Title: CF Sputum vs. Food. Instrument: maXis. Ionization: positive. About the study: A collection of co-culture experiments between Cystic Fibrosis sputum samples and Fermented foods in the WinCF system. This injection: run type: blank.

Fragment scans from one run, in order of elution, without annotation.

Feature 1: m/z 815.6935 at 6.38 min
184.073=100%
815.693=16%
264.274=12%
404.077=12%
162.057=11%
422.181=11%
81.068=11%
185.076=11%
337.274=10%
659.348=10%
516.226=10%
537.077=10%
253.279=9%
341.313=9%
214.052=9%
604.357=9%
278.178=8%
383.091=8%
476.886=8%
381.207=8%
440.927=8%
462.245=8%

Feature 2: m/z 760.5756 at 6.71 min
184.073=100%
185.073=27%
617.608=15%
760.574=15%
353.259=14%
642.908=14%
198.865=13%
370.147=13%
118.844=12%
176.155=12%
467.487=11%
364.894=11%
411.140=11%
418.305=11%
279.057=11%
291.184=11%
374.233=11%
405.301=11%
356.078=11%
363.115=11%
705.394=11%
402.827=10%

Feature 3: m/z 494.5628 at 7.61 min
494.566=100%
120.083=16%
347.266=15%
409.152=15%
460.815=15%
140.073=14%
158.902=13%
164.947=13%
366.818=12%
161.095=12%
253.140=12%
448.309=12%
264.163=12%
133.084=11%
445.221=11%
168.048=11%
279.191=11%
363.245=11%
244.891=11%
441.801=11%
433.331=11%
181.100=10%

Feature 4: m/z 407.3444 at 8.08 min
184.073=100%
264.270=51%
405.290=32%
107.093=16%
125.007=15%
281.057=12%
81.068=12%
265.276=12%
326.793=12%
185.079=12%
209.157=11%
293.124=11%
184.103=10%
64.056=10%
139.007=10%
112.047=10%
306.248=10%
374.119=10%
405.142=10%
248.096=9%
268.175=9%
319.254=9%

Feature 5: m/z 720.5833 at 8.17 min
184.073=100%
186.074=24%
282.280=21%
377.293=16%
395.231=14%
184.104=13%
718.559=12%
577.521=11%
718.615=11%
175.894=10%
575.535=10%
419.229=9%
183.989=9%
187.073=9%
204.081=8%
444.332=8%
576.580=8%
341.170=8%
185.094=8%
239.237=8%
421.299=8%
581.553=8%

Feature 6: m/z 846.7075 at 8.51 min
184.074=100%
661.617=14%
666.645=12%
185.078=11%
684.647=8%
662.619=8%
667.653=8%
104.108=7%
352.289=7%
663.668=5%
827.704=5%
686.642=5%
95.083=5%
184.108=5%
644.624=4%
340.293=4%
125.003=4%
186.073=4%
206.058=4%
135.109=4%
126.005=4%
843.703=4%

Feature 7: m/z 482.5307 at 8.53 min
482.532=100%
480.547=36%
258.277=28%
254.286=27%
110.076=22%
140.071=21%
155.188=21%
376.144=18%
132.106=17%
464.524=17%
279.918=17%
86.059=15%
268.300=15%
175.123=15%
177.162=15%
338.214=15%
166.088=14%
284.812=14%
302.250=14%
293.301=14%
205.158=14%
230.250=14%

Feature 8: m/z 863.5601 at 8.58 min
603.533=100%
605.545=61%
184.072=54%
604.534=44%
675.631=19%
185.082=19%
606.553=18%
681.660=17%
186.072=15%
676.659=14%
676.618=14%
204.086=14%
693.340=12%
522.596=12%
698.674=11%
791.455=11%
111.125=11%
283.020=11%
167.029=11%
109.101=11%
268.275=10%
135.118=10%

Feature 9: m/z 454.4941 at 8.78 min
454.496=100%
254.288=20%
436.497=19%
198.941=17%
177.165=15%
102.044=14%
86.096=14%
196.094=14%
118.100=13%
151.151=13%
361.258=13%
135.116=13%
287.299=13%
195.166=12%
184.070=12%
230.256=12%
248.199=12%
437.496=12%
202.224=12%
154.056=11%
102.080=11%
209.165=11%

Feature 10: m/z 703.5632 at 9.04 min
184.073=100%
605.548=37%
339.290=35%
121.102=25%
565.546=22%
563.538=22%
267.263=20%
391.320=17%
564.550=15%
142.130=13%
219.204=13%
497.134=13%
186.079=12%
382.278=12%
111.087=11%
333.281=11%
397.265=11%
700.598=11%
91.057=11%
328.307=11%
247.242=11%
340.295=11%

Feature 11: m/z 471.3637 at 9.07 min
471.366=100%
469.515=16%
247.145=13%
121.102=12%
165.116=12%
334.251=11%
429.474=11%
246.061=11%
468.304=11%
207.095=11%
368.182=11%
426.299=10%
274.190=10%
213.108=10%
93.069=10%
329.337=9%
387.301=9%
158.104=9%
256.176=9%
259.204=9%
254.098=9%
427.269=8%

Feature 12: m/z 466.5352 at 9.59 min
466.529=100%
83.089=15%
149.129=15%
141.124=15%
169.150=14%
389.302=14%
210.092=13%
227.025=13%
111.114=13%
267.279=12%
361.311=12%
138.137=12%
464.402=12%
184.068=12%
215.179=12%
124.086=11%
420.235=11%
109.097=11%
112.131=11%
147.121=11%
175.143=11%
403.346=11%

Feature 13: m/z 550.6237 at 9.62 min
550.624=100%
180.110=18%
213.156=17%
298.311=17%
283.252=15%
81.069=14%
101.070=14%
435.205=14%
177.024=13%
177.129=13%
380.259=13%
508.337=13%
437.405=13%
165.107=12%
249.179=12%
287.284=12%
363.299=12%
368.146=12%
323.182=12%
530.525=12%
311.300=11%
433.411=11%

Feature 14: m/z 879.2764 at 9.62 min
471.102=100%
184.072=74%
472.108=42%
473.101=33%
475.091=32%
603.532=22%
482.521=20%
510.559=17%
876.618=16%
122.145=15%
101.060=15%
471.166=14%
117.972=13%
281.135=13%
446.927=13%
177.116=12%
771.447=12%
433.419=12%
178.115=11%
865.720=11%
195.001=11%
511.600=11%

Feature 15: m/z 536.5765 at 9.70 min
536.577=100%
264.269=19%
282.312=9%
534.379=8%
199.076=6%
277.247=6%
413.433=6%
223.157=5%
439.364=5%
202.091=5%
284.329=5%
103.036=5%
262.170=5%
534.461=5%
445.359=5%
109.108=5%
488.345=5%
175.109=5%
487.388=5%
171.114=5%
284.299=5%
133.107=5%

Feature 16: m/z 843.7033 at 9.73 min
184.074=100%
666.639=14%
264.272=11%
185.077=10%
645.637=8%
644.638=7%
282.276=6%
186.077=5%
841.708=5%
661.614=5%
482.540=5%
494.566=5%
663.643=4%
661.438=4%
686.668=4%
824.687=4%
825.685=3%
255.153=3%
684.652=3%
608.382=3%
252.265=3%
581.623=3%

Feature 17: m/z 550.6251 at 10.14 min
550.629=100%
212.229=13%
492.553=11%
547.877=11%
403.244=10%
304.107=9%
101.071=9%
506.592=9%
124.084=8%
548.445=8%
308.128=8%
111.078=8%
533.456=8%
221.192=8%
250.257=8%
464.525=8%
528.199=8%
517.506=8%
116.073=7%
413.267=7%
509.538=7%
298.350=7%

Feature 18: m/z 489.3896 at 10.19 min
489.394=100%
487.414=41%
152.074=31%
487.496=30%
111.118=27%
258.190=26%
121.067=26%
358.761=26%
101.072=25%
145.064=25%
118.083=25%
123.121=24%
112.114=22%
216.180=22%
242.170=22%
375.311=22%
487.348=22%
235.050=22%
207.123=21%
223.166=21%
261.121=21%
445.377=21%

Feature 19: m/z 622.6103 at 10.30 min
264.266=100%
282.276=30%
620.532=24%
144.084=21%
265.266=20%
619.511=20%
267.237=18%
619.599=18%
282.324=17%
236.239=16%
244.160=16%
604.595=16%
454.220=15%
248.246=15%
259.284=15%
199.092=15%
256.265=15%
325.238=15%
545.986=15%
561.568=15%
620.521=14%
171.144=14%

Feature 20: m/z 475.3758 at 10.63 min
473.395=100%
472.478=34%
475.374=33%
85.103=31%
85.064=25%
256.262=25%
193.100=24%
221.151=23%
473.480=23%
165.131=22%
111.095=21%
255.203=20%
209.157=20%
133.061=19%
179.107=19%
242.278=19%
124.089=19%
190.087=19%
339.186=18%
472.304=18%
162.090=18%
255.136=18%

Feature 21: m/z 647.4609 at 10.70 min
264.268=100%
647.460=23%
282.280=12%
262.254=9%
265.269=8%
252.268=7%
632.631=6%
280.267=5%
645.612=5%
291.109=5%
292.301=4%
283.281=4%
591.394=4%
645.543=4%
628.609=4%
610.588=3%
138.137=3%
644.597=3%
125.072=3%
188.108=3%
280.301=3%
109.099=3%

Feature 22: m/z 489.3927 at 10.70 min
487.366=100%
486.497=76%
193.161=74%
125.072=71%
487.452=71%
487.499=66%
123.119=65%
289.233=62%
242.254=61%
263.111=61%
293.179=61%
127.157=59%
121.065=57%
125.025=56%
157.051=56%
379.192=56%
441.387=53%
472.262=53%
180.111=52%
293.083=52%
193.194=50%
97.064=50%

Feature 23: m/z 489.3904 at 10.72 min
489.393=100%
487.366=48%
443.378=40%
102.074=38%
335.263=37%
350.415=36%
360.247=36%
487.486=34%
270.308=34%
95.098=33%
229.142=32%
251.136=32%
261.218=31%
273.231=31%
165.088=30%
474.364=30%
118.083=30%
291.228=30%
110.073=29%
83.924=28%
367.379=28%
242.242=28%

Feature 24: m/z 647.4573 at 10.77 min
264.268=100%
647.457=30%
265.270=19%
282.279=15%
252.269=14%
262.258=7%
292.293=7%
253.269=7%
614.604=6%
283.279=6%
441.291=5%
121.099=5%
632.633=5%
347.173=5%
291.109=5%
633.622=5%
645.488=4%
386.264=4%
127.053=4%
645.528=4%
442.294=4%
610.606=4%

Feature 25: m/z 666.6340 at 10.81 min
264.269=100%
282.277=43%
265.272=37%
252.268=29%
253.275=24%
311.297=19%
663.476=19%
536.652=17%
630.618=15%
247.242=15%
649.649=14%
214.014=14%
255.234=14%
309.274=14%
646.632=14%
68.959=13%
619.617=13%
616.595=13%
388.302=13%
486.386=12%
648.645=12%
536.577=12%

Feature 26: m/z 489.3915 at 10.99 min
487.407=100%
489.398=82%
486.514=76%
191.091=57%
486.387=49%
487.494=48%
487.363=47%
263.210=44%
145.103=42%
219.119=42%
109.066=41%
94.052=35%
487.733=35%
144.072=34%
183.095=33%
319.214=33%
157.098=33%
218.975=32%
251.176=32%
149.134=30%
233.097=30%
280.300=30%

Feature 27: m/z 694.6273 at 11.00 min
694.626=100%
309.271=18%
408.336=17%
130.044=16%
280.293=16%
691.797=16%
310.279=16%
264.267=15%
517.460=15%
632.583=15%
164.111=15%
692.498=15%
267.225=14%
429.375=14%
692.616=14%
482.524=14%
265.265=14%
179.104=14%
247.170=14%
267.062=13%
310.302=13%
691.588=13%

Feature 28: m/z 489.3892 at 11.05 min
489.393=100%
487.415=97%
486.507=51%
124.086=48%
487.350=34%
446.333=32%
306.328=31%
443.419=31%
214.964=31%
235.132=31%
470.384=31%
85.099=30%
125.083=30%
126.061=29%
295.262=29%
312.144=29%
321.118=29%
88.074=28%
268.099=28%
110.073=28%
331.267=28%
232.173=27%

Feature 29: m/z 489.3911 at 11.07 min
487.415=100%
486.494=68%
487.363=46%
233.115=34%
132.097=33%
168.100=33%
361.348=32%
118.091=32%
399.311=32%
163.104=31%
408.444=31%
107.084=30%
175.112=30%
239.745=30%
487.299=30%
270.309=30%
332.168=29%
445.357=29%
95.084=29%
149.141=27%
412.152=27%
127.031=27%

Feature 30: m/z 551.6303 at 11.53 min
551.634=100%
254.286=37%
270.245=28%
137.094=22%
282.275=20%
139.080=20%
268.305=18%
147.124=18%
510.551=17%
339.036=16%
284.296=15%
299.354=15%
302.257=15%
171.121=15%
309.306=15%
286.306=14%
492.555=14%
101.067=14%
184.210=14%
245.217=14%
503.363=14%
149.134=14%
